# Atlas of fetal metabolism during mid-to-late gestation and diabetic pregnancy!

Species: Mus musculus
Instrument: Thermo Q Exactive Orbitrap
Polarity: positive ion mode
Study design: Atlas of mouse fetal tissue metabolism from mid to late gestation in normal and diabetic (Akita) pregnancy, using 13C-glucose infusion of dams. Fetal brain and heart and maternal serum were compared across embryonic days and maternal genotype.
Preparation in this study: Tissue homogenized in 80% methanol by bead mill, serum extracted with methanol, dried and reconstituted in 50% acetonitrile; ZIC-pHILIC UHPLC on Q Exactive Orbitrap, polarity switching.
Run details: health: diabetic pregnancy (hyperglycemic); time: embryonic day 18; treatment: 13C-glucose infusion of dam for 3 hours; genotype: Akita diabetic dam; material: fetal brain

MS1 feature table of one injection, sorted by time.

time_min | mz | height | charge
18.84 | 794.6376 | 6.8e3 | -
18.84 | 78.9636 | 6.2e3 | -
18.90 | 238.8747 | 1.7e5 | -
18.90 | 360.8122 | 1.4e5 | -
18.90 | 322.8566 | 1.4e5 | -
18.90 | 140.9170 | 1.1e5 | -
18.90 | 288.0055 | 1.1e5 | -
18.90 | 243.9796 | 1.1e5 | -
18.90 | 218.8650 | 9.3e4 | -
18.90 | 460.7681 | 7.5e4 | -
18.90 | 79.9901 | 7.4e4 | -
18.90 | 622.7241 | 7.2e4 | -
18.90 | 234.8390 | 7.1e4 | -
18.90 | 300.8102 | 6.9e4 | -
18.90 | 422.8124 | 5.9e4 | -
18.90 | 232.0395 | 5.8e4 | -
18.90 | 522.7684 | 5.2e4 | -
18.90 | 398.7682 | 5.1e4 | -
18.90 | 262.8546 | 4.9e4 | -
18.90 | 660.6798 | 4.6e4 | 1
18.90 | 362.8101 | 4.2e4 | -
18.90 | 94.9199 | 3.9e4 | -
18.90 | 624.7223 | 3.7e4 | -
18.90 | 354.7782 | 3.6e4 | -
18.90 | 240.8727 | 3.6e4 | -
18.90 | 478.7403 | 3.5e4 | -
18.90 | 560.7240 | 3.3e4 | -
18.90 | 137.9798 | 3.2e4 | -
18.90 | 462.7661 | 3.0e4 | -
18.90 | 414.7426 | 3.0e4 | -
18.90 | 722.6790 | 2.7e4 | -
18.90 | 540.7402 | 2.6e4 | -
18.90 | 421.1716 | 2.5e4 | -
18.90 | 164.8970 | 2.1e4 | -
18.90 | 424.8100 | 1.8e4 | -
18.90 | 400.7663 | 1.8e4 | -
18.90 | 157.9790 | 1.7e4 | -
18.90 | 678.6516 | 1.7e4 | -
18.90 | 273.0723 | 1.7e4 | -
18.90 | 416.7401 | 1.5e4 | -
18.90 | 280.8266 | 1.5e4 | -
18.90 | 562.7218 | 1.4e4 | -
18.90 | 782.6154 | 1.3e4 | -
18.90 | 482.7500 | 1.2e4 | -
18.90 | 842.6111 | 1.0e4 | -
18.90 | 340.8029 | 9.6e3 | -
18.90 | 626.7235 | 9.5e3 | -
18.90 | 187.0723 | 9.3e3 | -
18.90 | 302.8083 | 9.1e3 | -
18.90 | 882.5708 | 9.1e3 | -
18.90 | 700.6650 | 8.6e3 | -
18.90 | 711.6562 | 8.4e3 | -
18.90 | 159.9582 | 8.2e3 | -
18.90 | 784.6137 | 7.5e3 | -
18.90 | 783.6478 | 7.4e3 | -
18.90 | 791.6350 | 7.2e3 | -
18.90 | 780.6089 | 6.6e3 | -
18.90 | 922.5907 | 6.5e3 | -
18.90 | 903.5806 | 6.3e3 | -
18.96 | 376.7861 | 1.8e5 | -
18.96 | 314.7859 | 1.5e5 | -
18.96 | 438.7863 | 1.1e5 | -
18.96 | 180.8708 | 7.8e4 | -
18.96 | 476.7421 | 7.3e4 | -
18.96 | 198.9221 | 6.7e4 | -
18.96 | 638.6978 | 6.4e4 | -
18.96 | 378.7840 | 6.3e4 | -
18.96 | 316.7840 | 5.6e4 | -
18.96 | 538.7422 | 5.5e4 | -
18.96 | 176.8985 | 4.5e4 | -
18.96 | 172.9188 | 3.5e4 | -
18.96 | 440.7842 | 3.4e4 | -
18.96 | 94.9189 | 3.4e4 | -
18.96 | 94.9391 | 3.3e4 | -
18.96 | 94.9048 | 3.0e4 | -
18.96 | 676.6534 | 2.7e4 | -
18.96 | 738.6525 | 2.4e4 | -
18.96 | 370.7523 | 2.0e4 | -
18.96 | 98.9260 | 1.9e4 | -
18.96 | 822.6361 | 1.7e4 | -
18.96 | 860.5917 | 1.6e4 | 1
18.96 | 740.6522 | 1.6e4 | -
18.96 | 94.9328 | 1.5e4 | -
18.96 | 176.8646 | 1.5e4 | -
18.96 | 844.6176 | 1.5e4 | -
18.96 | 776.6092 | 1.3e4 | -
18.96 | 724.6785 | 1.3e4 | -
18.96 | 260.8978 | 1.2e4 | -
18.96 | 240.8855 | 1.2e4 | -
18.96 | 578.6960 | 1.2e4 | -
18.96 | 824.6348 | 1.2e4 | -
18.96 | 691.6794 | 1.1e4 | -
18.96 | 598.6791 | 1.1e4 | -
18.96 | 198.8978 | 1.1e4 | -
18.96 | 703.6691 | 9.7e3 | -
18.96 | 800.5874 | 9.4e3 | -
18.96 | 546.7481 | 8.8e3 | -
18.96 | 803.6256 | 8.6e3 | -
18.96 | 436.7230 | 8.5e3 | -
18.96 | 699.6663 | 8.5e3 | -
18.96 | 351.0976 | 8.3e3 | -
18.96 | 351.1299 | 8.1e3 | -
18.96 | 178.8647 | 8.0e3 | -
18.96 | 618.6880 | 7.9e3 | -
18.96 | 138.9365 | 7.8e3 | -
18.96 | 318.7821 | 7.7e3 | -
18.96 | 802.6244 | 7.4e3 | -
18.96 | 174.9169 | 6.9e3 | -
19.02 | 176.8507 | 4.1e4 | -
19.02 | 640.6962 | 3.1e4 | 1
19.02 | 760.6354 | 2.8e4 | 1
19.02 | 176.8682 | 2.7e4 | -
19.02 | 153.9572 | 2.6e4 | -
19.02 | 576.6976 | 2.0e4 | -
19.02 | 290.0035 | 1.8e4 | -
19.02 | 89.0689 | 1.5e4 | -
19.02 | 742.6557 | 1.3e4 | -
19.02 | 838.6096 | 1.3e4 | -
19.02 | 143.9262 | 1.2e4 | -
19.02 | 611.7008 | 1.2e4 | -
19.02 | 798.5905 | 1.1e4 | -
19.02 | 960.5471 | 1.1e4 | -
19.02 | 356.7762 | 1.1e4 | -
19.02 | 846.6162 | 1.0e4 | -
19.02 | 692.6784 | 9.9e3 | 1
19.02 | 876.5656 | 9.8e3 | -
19.02 | 778.6074 | 8.9e3 | -
19.02 | 610.7009 | 8.9e3 | -
19.02 | 752.6469 | 8.8e3 | -
19.02 | 710.6559 | 8.6e3 | -
19.02 | 834.6252 | 8.4e3 | -
19.02 | 650.6879 | 6.9e3 | -
19.02 | 669.6654 | 6.3e3 | -
19.07 | 94.9402 | 3.1e4 | -
19.07 | 649.6877 | 9.0e3 | -
19.07 | 250.1523 | 7.2e3 | -
19.07 | 599.7099 | 6.6e3 | -
19.13 | 176.9389 | 1.8e4 | -
19.13 | 94.9337 | 1.1e4 | -
19.13 | 679.6556 | 7.4e3 | -
19.13 | 561.7239 | 7.3e3 | -
19.19 | 592.7229 | 7.4e3 | -
19.31 | 118.1001 | 7.1e3 | -
19.36 | 342.1684 | 5.2e3 | -
19.42 | 402.7808 | 5.8e3 | -
19.42 | 198.0064 | 5.7e3 | -
19.42 | 186.0448 | 4.4e3 | -
19.42 | 118.0818 | 4.3e3 | -
19.48 | 454.7226 | 9.1e3 | -
19.48 | 177.1480 | 6.8e3 | -
19.48 | 536.6669 | 6.3e3 | -
19.53 | 336.8090 | 1.7e4 | -
19.53 | 418.7542 | 1.1e4 | -
19.53 | 84.0811 | 5.2e3 | -
19.53 | 456.7200 | 4.8e3 | -
19.53 | 133.9791 | 4.5e3 | -
19.59 | 254.8640 | 2.4e4 | -
19.59 | 290.8308 | 1.4e4 | -
19.59 | 372.7765 | 1.1e4 | -
19.59 | 212.8512 | 9.1e3 | -
19.59 | 520.6923 | 7.7e3 | -
19.59 | 292.8291 | 5.9e3 | -
19.59 | 280.8431 | 5.4e3 | -
19.59 | 374.7740 | 5.2e3 | -
19.59 | 500.6993 | 4.6e3 | -
19.65 | 234.8647 | 2.1e4 | -
19.65 | 332.7873 | 1.2e4 | -
19.65 | 440.7457 | 4.9e3 | -
19.65 | 256.8616 | 4.6e3 | -
19.65 | 334.7863 | 4.2e3 | -
19.70 | 332.8405 | 1.1e4 | -
19.70 | 236.8625 | 8.5e3 | -
19.70 | 387.9614 | 7.7e3 | -
19.70 | 504.7180 | 5.1e3 | -
19.70 | 496.7328 | 3.9e3 | -
19.76 | 250.8424 | 2.6e4 | -
19.76 | 212.1146 | 1.5e4 | -
19.76 | 320.8354 | 1.2e4 | -
19.76 | 174.8954 | 9.8e3 | -
19.76 | 438.7486 | 9.6e3 | -
19.76 | 282.8796 | 5.9e3 | -
19.76 | 358.7998 | 5.9e3 | -
19.76 | 414.7872 | 5.7e3 | -
19.76 | 376.8011 | 5.6e3 | -
19.76 | 346.8357 | 5.3e3 | -
19.76 | 447.3445 | 4.9e3 | -
19.76 | 171.1199 | 4.4e3 | -
19.76 | 125.0192 | 4.3e3 | -
19.82 | 194.8763 | 2.7e4 | -
19.82 | 152.9196 | 2.7e4 | -
19.82 | 274.8572 | 1.8e4 | -
19.82 | 238.8902 | 1.7e4 | -
19.82 | 316.8140 | 1.3e4 | -
19.82 | 356.8022 | 1.2e4 | -
19.82 | 250.8958 | 1.2e4 | -
19.82 | 410.8179 | 1.1e4 | -
19.82 | 422.7739 | 8.2e3 | -
19.82 | 316.8668 | 7.9e3 | -
19.82 | 428.8204 | 7.2e3 | -
19.82 | 235.9021 | 6.5e3 | -
19.82 | 212.9110 | 6.5e3 | -
19.82 | 294.8847 | 5.9e3 | -
19.82 | 118.0522 | 5.4e3 | -
19.88 | 218.8908 | 2.8e4 | -
19.88 | 266.8645 | 2.7e4 | -
19.88 | 235.9560 | 9.6e3 | -
19.88 | 220.8889 | 9.4e3 | -
19.88 | 200.9347 | 8.7e3 | -
19.88 | 372.8618 | 8.2e3 | -
19.88 | 328.8728 | 7.1e3 | -
19.93 | 142.0261 | 3.4e4 | -
19.93 | 234.8690 | 2.5e4 | -
19.93 | 156.9449 | 2.3e4 | -
19.93 | 258.8833 | 1.6e4 | -
19.93 | 300.8401 | 1.3e4 | -
19.93 | 394.8443 | 1.3e4 | -
19.93 | 211.9565 | 1.2e4 | -
19.93 | 328.8643 | 1.2e4 | -
19.93 | 222.9165 | 1.1e4 | -
19.93 | 196.8776 | 1.1e4 | -
19.93 | 234.9217 | 1.0e4 | -
19.93 | 212.9402 | 7.8e3 | -
19.93 | 244.9242 | 7.1e3 | -
19.93 | 350.8465 | 6.4e3 | -
19.93 | 196.9374 | 3.9e3 | -
19.93 | 183.0973 | 3.9e3 | -
19.99 | 209.0682 | 8.6e4 | 1
19.99 | 202.9172 | 3.1e4 | -
19.99 | 178.9024 | 2.4e4 | -
19.99 | 136.9458 | 2.2e4 | -
19.99 | 272.0318 | 2.0e4 | -
19.99 | 289.9328 | 1.8e4 | -
19.99 | 219.9286 | 1.4e4 | -
19.99 | 158.9215 | 1.1e4 | -
19.99 | 290.9167 | 9.4e3 | -
19.99 | 228.0059 | 8.8e3 | -
19.99 | 454.8107 | 8.1e3 | -
19.99 | 278.9111 | 7.2e3 | -
19.99 | 218.0414 | 6.4e3 | -
19.99 | 118.1201 | 6.3e3 | -
19.99 | 322.9011 | 6.3e3 | -
19.99 | 308.8808 | 6.0e3 | -
19.99 | 228.9091 | 5.1e3 | -
19.99 | 182.9484 | 4.3e3 | -
20.05 | 184.9194 | 5.3e4 | -
20.05 | 242.9093 | 1.4e4 | -
20.05 | 356.8882 | 1.3e4 | -
20.05 | 312.8987 | 1.3e4 | -
20.05 | 312.8903 | 6.9e3 | -
20.05 | 204.9149 | 6.9e3 | -
20.05 | 175.1184 | 5.6e3 | -
20.05 | 500.8674 | 4.4e3 | -
20.05 | 290.9087 | 4.3e3 | -
20.11 | 218.8949 | 2.8e4 | -
20.11 | 390.8756 | 1.2e4 | -
20.11 | 250.8906 | 1.1e4 | -
20.11 | 284.8660 | 1.0e4 | -
20.11 | 434.8657 | 1.0e4 | -
20.11 | 438.8372 | 9.9e3 | -
20.11 | 367.9098 | 9.8e3 | -
20.11 | 180.9035 | 9.7e3 | -
20.16 | 212.0633 | 4.0e4 | -
20.16 | 212.0574 | 2.5e4 | -
20.16 | 212.0521 | 1.3e4 | -
20.16 | 378.8720 | 1.1e4 | -
20.22 | 462.1442 | 5.0e3 | -
20.28 | 164.9295 | 1.2e4 | -
20.28 | 422.8622 | 8.9e3 | -
20.28 | 144.0425 | 6.8e3 | -
20.28 | 175.1072 | 4.5e3 | -
20.28 | 253.1463 | 4.1e3 | -
20.34 | 212.0140 | 4.6e4 | -
20.34 | 274.9350 | 5.5e3 | -
20.34 | 204.1589 | 4.1e3 | -
20.34 | 358.8866 | 4.0e3 | -
20.34 | 286.2001 | 3.8e3 | -
20.40 | 406.8856 | 8.0e3 | -
20.40 | 169.0853 | 4.6e3 | -
20.40 | 200.9501 | 4.0e3 | -
20.45 | 212.1775 | 4.5e4 | -
20.45 | 201.1229 | 5.9e3 | -
20.45 | 161.0496 | 4.1e3 | -
20.52 | 257.1514 | 1.8e4 | -
20.52 | 234.9170 | 1.0e4 | -
20.52 | 262.9371 | 6.9e3 | -
20.52 | 296.9166 | 5.6e3 | -
20.52 | 340.0398 | 5.1e3 | -
20.52 | 198.0160 | 5.0e3 | -
20.52 | 421.3200 | 4.1e3 | -
20.58 | 212.0603 | 6.3e4 | 1
20.58 | 168.9455 | 4.1e4 | -
20.58 | 212.1354 | 1.7e4 | -
20.58 | 120.0234 | 1.6e4 | -
20.58 | 164.0911 | 7.3e3 | -
20.58 | 171.0877 | 5.6e3 | -
20.58 | 123.0069 | 5.5e3 | -
20.58 | 250.9322 | 4.7e3 | -
20.63 | 140.9710 | 2.4e4 | -
20.63 | 218.9478 | 2.0e4 | -
20.63 | 362.8962 | 1.1e4 | -
20.63 | 228.9499 | 1.0e4 | -
20.63 | 206.9431 | 8.0e3 | -
20.63 | 189.1225 | 5.7e3 | -
20.63 | 180.1012 | 4.6e3 | -
20.63 | 104.0590 | 4.4e3 | -
20.63 | 161.9982 | 4.2e3 | -
20.63 | 117.0909 | 3.8e3 | -
20.69 | 212.1741 | 4.7e4 | -
20.69 | 142.0051 | 2.4e4 | -
20.69 | 418.8913 | 2.1e4 | -
20.69 | 124.0409 | 8.6e3 | -
20.69 | 184.9607 | 8.0e3 | -
20.69 | 222.9455 | 7.9e3 | -
20.69 | 180.9635 | 5.6e3 | -
20.69 | 278.9267 | 5.6e3 | -
20.69 | 124.0036 | 5.4e3 | -
20.69 | 112.0505 | 4.4e3 | -
20.75 | 212.0116 | 4.9e4 | -
20.75 | 142.9476 | 1.9e4 | -
20.75 | 240.0472 | 7.4e3 | -
20.75 | 281.9694 | 5.7e3 | -
20.81 | 195.9822 | 3.3e4 | -
20.81 | 321.9114 | 6.6e3 | -
20.81 | 257.9663 | 6.1e3 | -
20.81 | 176.1275 | 3.9e3 | -
20.87 | 335.9054 | 4.8e3 | -
20.93 | 306.9271 | 6.9e3 | -
20.93 | 347.9799 | 5.0e3 | -
20.93 | 259.9618 | 5.0e3 | -
20.99 | 382.1986 | 5.6e3 | -
20.99 | 84.0447 | 5.1e3 | -
20.99 | 100.0394 | 4.2e3 | -
21.04 | 145.0184 | 2.2e4 | -
21.04 | 206.1018 | 4.9e3 | -
21.04 | 298.9206 | 4.2e3 | -
21.10 | 212.1150 | 1.9e4 | -
21.10 | 143.0480 | 7.1e3 | -
21.10 | 159.1011 | 4.0e3 | -
21.16 | 273.9589 | 5.9e4 | -
21.16 | 163.0288 | 2.2e4 | -
21.16 | 178.9681 | 1.3e4 | -
21.16 | 173.1359 | 5.3e3 | -
21.16 | 458.8835 | 5.1e3 | -
21.16 | 263.9597 | 4.6e3 | -
21.16 | 316.9898 | 4.5e3 | -
21.16 | 384.2190 | 4.1e3 | -
21.22 | 219.9820 | 3.3e4 | -
21.22 | 297.9588 | 3.0e4 | -
21.22 | 216.0472 | 1.3e4 | -
21.22 | 300.9219 | 1.2e4 | -
21.22 | 203.0058 | 6.6e3 | -
21.22 | 450.0086 | 6.3e3 | -
21.22 | 423.1811 | 6.1e3 | -
21.22 | 360.9008 | 5.8e3 | -
21.22 | 122.9696 | 5.5e3 | -
21.22 | 143.0698 | 5.1e3 | -
21.22 | 171.1719 | 5.0e3 | -
21.27 | 180.0438 | 3.3e4 | -
21.27 | 198.0003 | 3.3e4 | -
21.27 | 274.9428 | 1.7e4 | -
21.27 | 165.0669 | 1.6e4 | -
21.27 | 157.0280 | 1.5e4 | -
21.27 | 162.0700 | 1.4e4 | -
21.27 | 221.0164 | 9.0e3 | -
21.27 | 180.0022 | 8.3e3 | -
21.27 | 384.9038 | 7.8e3 | -
21.27 | 174.0128 | 7.6e3 | -
21.27 | 300.2004 | 5.9e3 | -
21.27 | 275.9558 | 5.2e3 | -
21.27 | 275.9770 | 5.1e3 | -
21.27 | 536.8605 | 5.0e3 | -
21.27 | 283.2812 | 4.8e3 | -
21.27 | 415.9142 | 4.6e3 | -
21.27 | 284.2935 | 4.3e3 | -
21.27 | 203.0520 | 4.1e3 | -
21.27 | 253.1464 | 3.9e3 | -
21.33 | 196.9662 | 1.1e4 | -
21.33 | 337.9390 | 8.3e3 | -
21.33 | 245.0190 | 8.1e3 | -
21.33 | 89.0712 | 5.6e3 | -
21.33 | 280.9825 | 5.3e3 | -
21.33 | 226.1067 | 4.1e3 | -
21.39 | 212.1271 | 6.2e4 | -
21.39 | 340.9143 | 1.8e4 | -
21.39 | 187.9443 | 5.3e3 | -
21.39 | 117.0909 | 4.1e3 | -
21.45 | 212.1741 | 5.5e4 | -
21.45 | 217.9489 | 6.9e3 | -
21.45 | 352.9356 | 4.9e3 | -
21.45 | 279.0920 | 4.8e3 | -
21.45 | 169.0853 | 4.7e3 | -
21.45 | 161.9982 | 4.0e3 | -
21.50 | 251.9771 | 2.2e4 | -
21.50 | 212.1172 | 1.5e4 | -
21.50 | 198.9610 | 6.8e3 | -
21.50 | 190.1433 | 6.1e3 | -
21.50 | 100.0244 | 5.4e3 | -
21.50 | 175.1072 | 3.9e3 | -
21.56 | 296.9247 | 2.4e4 | -
21.62 | 199.9953 | 1.8e4 | -
